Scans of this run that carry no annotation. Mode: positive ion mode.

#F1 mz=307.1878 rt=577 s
    pk 55.055 5
    pk 69.070 11
    pk 81.070 15
    pk 83.086 9
    pk 84.045 11
    pk 95.086 14
    pk 97.102 5
    pk 101.127 5
    pk 105.070 5
    pk 107.086 9
    pk 109.101 12
    pk 121.101 7
    pk 135.117 4
    pk 149.133 9
    pk 217.880 4
    pk 221.057 12
    pk 307.188 100

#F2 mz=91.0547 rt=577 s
    pk 57.935 14
    pk 59.931 6
    pk 65.039 21
    pk 76.996 3
    pk 88.005 32
    pk 89.002 28
    pk 91.055 100

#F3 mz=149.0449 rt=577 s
    pk 54.906 7
    pk 73.047 42
    pk 75.027 25
    pk 91.058 100
    pk 93.038 48
    pk 121.029 41
    pk 140.862 8
    pk 149.045 56

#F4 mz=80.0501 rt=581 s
    pk 53.003 68
    pk 53.998 13
    pk 80.050 100

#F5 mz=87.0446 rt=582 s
    pk 53.003 8
    pk 55.055 14
    pk 56.965 24
    pk 59.050 24
    pk 69.070 100
    pk 87.045 79

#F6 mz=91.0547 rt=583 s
    pk 57.935 15
    pk 59.931 9
    pk 65.039 21
    pk 83.079 2
    pk 88.005 41
    pk 89.003 31
    pk 91.055 100

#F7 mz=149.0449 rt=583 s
    pk 73.047 44
    pk 75.027 33
    pk 80.965 8
    pk 91.058 100
    pk 93.037 43
    pk 93.071 9
    pk 107.086 9
    pk 121.028 32
    pk 121.065 9
    pk 149.045 61

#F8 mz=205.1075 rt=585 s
    pk 153.003 11
    pk 155.019 24
    pk 171.014 100
    pk 197.066 21

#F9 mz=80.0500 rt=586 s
    pk 53.003 78
    pk 53.998 11
    pk 80.050 100

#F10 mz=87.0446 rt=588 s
    pk 53.003 6
    pk 55.055 13
    pk 56.965 17
    pk 59.050 17
    pk 69.070 100
    pk 87.045 70

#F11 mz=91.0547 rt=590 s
    pk 57.936 15
    pk 59.931 6
    pk 63.016 2
    pk 65.039 21
    pk 69.994 3
    pk 75.936 4
    pk 79.997 3
    pk 88.005 33
    pk 89.002 31
    pk 91.055 100

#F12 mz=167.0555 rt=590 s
    pk 107.086 10
    pk 121.101 7
    pk 125.107 7
    pk 149.023 100
    pk 167.056 12

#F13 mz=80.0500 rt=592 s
    pk 53.003 76
    pk 53.998 10
    pk 80.050 100

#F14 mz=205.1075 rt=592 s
    pk 153.003 11
    pk 155.019 21
    pk 171.014 100
    pk 197.066 17

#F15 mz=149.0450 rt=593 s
    pk 65.039 35
    pk 73.047 34
    pk 75.027 18
    pk 91.058 64
    pk 93.037 28
    pk 111.044 12
    pk 111.860 6
    pk 111.917 7
    pk 121.029 100
    pk 121.040 18
    pk 149.044 38

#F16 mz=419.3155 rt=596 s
    pk 57.071 41
    pk 71.086 100
    pk 85.102 47
    pk 125.029 5
    pk 149.023 80
    pk 222.161 8

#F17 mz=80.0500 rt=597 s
    pk 53.003 70
    pk 53.998 12
    pk 80.050 100

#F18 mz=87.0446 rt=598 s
    pk 53.003 5
    pk 55.055 15
    pk 56.966 21
    pk 59.050 23
    pk 69.071 100
    pk 84.015 4
    pk 87.045 80

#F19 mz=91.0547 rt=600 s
    pk 57.935 12
    pk 59.931 5
    pk 65.039 21
    pk 75.936 2
    pk 88.005 35
    pk 89.003 19
    pk 91.055 100

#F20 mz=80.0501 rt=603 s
    pk 52.019 4
    pk 53.003 66
    pk 53.998 16
    pk 80.050 100

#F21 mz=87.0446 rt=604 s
    pk 53.003 6
    pk 55.055 14
    pk 56.965 19
    pk 59.050 21
    pk 69.070 100
    pk 87.045 74

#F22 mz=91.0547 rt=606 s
    pk 57.935 15
    pk 59.931 7
    pk 65.039 22
    pk 67.983 2
    pk 68.033 2
    pk 75.936 3
    pk 76.996 2
    pk 88.005 37
    pk 89.002 26
    pk 91.055 100

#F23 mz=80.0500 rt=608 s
    pk 53.003 67
    pk 53.998 12
    pk 80.050 100

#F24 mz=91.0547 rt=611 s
    pk 51.052 2
    pk 57.936 13
    pk 59.931 9
    pk 62.023 2
    pk 65.039 22
    pk 74.938 3
    pk 88.005 36
    pk 89.002 28
    pk 91.055 100

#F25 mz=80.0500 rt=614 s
    pk 53.003 75
    pk 53.998 13
    pk 80.050 100

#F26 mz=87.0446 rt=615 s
    pk 53.003 7
    pk 55.055 12
    pk 56.965 17
    pk 59.050 19
    pk 69.071 100
    pk 87.045 76

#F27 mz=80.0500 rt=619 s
    pk 53.003 71
    pk 53.998 13
    pk 80.050 100

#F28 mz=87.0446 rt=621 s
    pk 53.003 6
    pk 55.055 17
    pk 56.966 15
    pk 59.050 20
    pk 69.071 100
    pk 87.045 80

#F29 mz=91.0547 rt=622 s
    pk 57.935 15
    pk 59.931 6
    pk 65.039 23
    pk 74.938 3
    pk 75.936 2
    pk 84.946 3
    pk 88.005 44
    pk 89.002 32
    pk 91.055 100

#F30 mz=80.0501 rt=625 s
    pk 53.003 67
    pk 53.998 12
    pk 80.050 100

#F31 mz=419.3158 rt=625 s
    pk 57.071 61
    pk 71.086 100
    pk 85.102 46
    pk 124.060 6
    pk 129.908 6
    pk 149.023 96
    pk 224.189 14
    pk 318.910 6

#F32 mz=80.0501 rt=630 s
    pk 53.003 69
    pk 53.998 10
    pk 80.050 100

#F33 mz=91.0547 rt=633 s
    pk 57.935 19
    pk 59.931 8
    pk 65.039 20
    pk 76.996 3
    pk 84.946 3
    pk 88.005 44
    pk 89.002 27
    pk 91.055 100

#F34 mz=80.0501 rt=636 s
    pk 53.003 76
    pk 53.998 15
    pk 80.050 100

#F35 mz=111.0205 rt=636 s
    pk 55.019 12
    pk 55.055 42
    pk 69.071 53
    pk 70.066 100
    pk 88.005 52
    pk 93.070 13
    pk 97.010 37

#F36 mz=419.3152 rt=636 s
    pk 57.071 50
    pk 71.086 100
    pk 85.102 45
    pk 149.023 78
    pk 303.328 17

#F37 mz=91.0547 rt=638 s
    pk 52.953 2
    pk 57.935 16
    pk 59.931 6
    pk 65.039 19
    pk 74.938 3
    pk 76.996 4
    pk 88.005 44
    pk 89.002 35
    pk 91.055 100

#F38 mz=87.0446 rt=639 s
    pk 53.003 6
    pk 55.055 15
    pk 56.965 11
    pk 59.050 21
    pk 69.071 100
    pk 87.045 77

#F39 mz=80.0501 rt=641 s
    pk 53.003 68
    pk 53.998 11
    pk 80.050 100

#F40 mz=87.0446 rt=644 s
    pk 53.003 6
    pk 55.055 16
    pk 56.966 8
    pk 59.050 21
    pk 69.071 100
    pk 87.045 75

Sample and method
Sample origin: Synechococcus elongatus
Instrument: Q Exactive HF
Preparation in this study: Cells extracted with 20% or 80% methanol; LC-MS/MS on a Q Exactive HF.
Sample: genotype: wild type; strain: PCC 7942; extract: 20% methanol
Data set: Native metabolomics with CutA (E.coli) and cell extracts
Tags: Native metabolomics, CutA
Repository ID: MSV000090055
